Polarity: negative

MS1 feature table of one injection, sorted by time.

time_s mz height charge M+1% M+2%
1031 228.850 7.1e0 - - -
1031 311.734 5.1e0 - - -
1032 144.915 2.2e1 - - -
1032 294.171 2.1e1 - - -
1032 125.926 1.5e1 - - -
1032 169.868 1.5e1 - - -
1033 102.926 1.5e1 - - -
1033 268.987 1.1e1 - - -
1033 486.265 1.1e1 - - -
1033 116.094 8.1e0 - - -
1033 719.550 7.1e0 - - -
1034 219.975 3.7e1 - - -
1034 270.766 1.7e1 - - -
1034 461.078 7.1e0 - - -
1034 236.974 5.1e0 - - -
1037 637.130 2.4e1 - - -
1037 135.897 1.4e1 - - -
1037 164.883 1.0e1 - - -
1037 502.116 9.1e0 - - -
1037 230.972 5.1e0 - - -
1037 116.864 5.1e0 - - -
1038 694.601 6.1e0 - - -
1039 927.204 2.2e1 - - -
1039 294.176 1.9e1 - - -
1039 501.121 1.9e1 - - -
1039 517.117 1.4e1 - - -
1039 397.211 1.1e1 - - -
1039 121.022 7.1e0 - - -
1040 681.506 2.6e1 - - -
1040 258.970 2.5e1 - - -
1040 763.564 2.3e1 - - -
1040 458.975 9.1e0 - - -
1041 425.083 1.9e1 - - -
1041 924.219 7.1e0 - - -
1041 171.869 6.1e0 - - -
1042 714.161 3.2e1 - - -
1042 681.517 2.5e1 - - -
1042 180.984 1.8e1 - - -
1042 159.890 1.6e1 - - -
1042 146.884 1.4e1 - - -
1043 593.143 2.8e1 - - -
1043 368.971 1.8e1 - - -
1043 881.198 5.1e0 - - -
1044 144.916 1.6e1 - - -
1044 234.809 1.4e1 - - -
1044 1002.233 1.3e1 - - -
1044 682.512 9.1e0 - - -
1044 609.141 5.1e0 - - -
1045 807.595 3.6e1 - - -
1045 790.198 1.8e1 - - -
1045 161.886 1.6e1 - - -
1045 1003.208 1.2e1 - - -
1046 166.986 8.1e0 - - -
1046 196.990 6.5e0 - - -
1047 164.890 1.2e1 - - -
1047 710.542 1.1e1 - - -
1048 501.109 2.0e1 - - -
1048 877.611 1.6e1 - - -
1048 638.135 1.3e1 - - -
1049 668.487 1.6e1 - - -
1049 130.988 1.2e1 - - -
1049 486.272 1.1e1 - - -
1049 878.635 7.1e0 - - -
1049 936.520 4.1e0 - - -
1050 293.170 3.8e1 - - -
1050 146.890 1.5e1 - - -
1050 397.200 1.1e1 - - -
1051 126.900 2.2e1 - - -
1051 180.831 2.1e1 - - -
1051 501.118 1.8e1 - - -
1051 161.891 1.5e1 - - -
1051 861.508 6.1e0 - - -
1052 763.543 2.0e1 - - -
1052 368.953 1.5e1 - - -
1052 669.460 9.6e0 - - -
1052 833.603 8.1e0 - - -
1052 198.853 5.1e0 - - -
1053 425.090 1.5e1 - - -
1053 696.518 1.4e1 - - -
1054 691.512 3.8e1 - - -
1054 441.238 2.3e1 - - -
1054 179.003 1.2e1 - - -
1055 258.970 3.3e1 - - -
1055 161.883 2.3e1 - - -
1055 159.885 1.9e1 - - -
1055 156.889 1.7e1 - - -
1055 947.191 1.4e1 - - -
1056 178.837 3.0e1 - - -
1056 714.160 2.9e1 - - -
1056 693.509 1.0e1 - - -
1057 169.870 3.8e1 - - -
1057 101.931 3.3e1 - - -
1057 645.506 1.9e1 - - -
1057 146.958 1.2e1 - - -
1057 339.196 9.1e0 - - -
1058 167.872 2.7e1 - - -
1058 947.170 1.7e1 - - -
1059 142.882 2.2e1 - - -
1059 293.809 1.9e1 - - -
1059 114.930 1.3e1 - - -
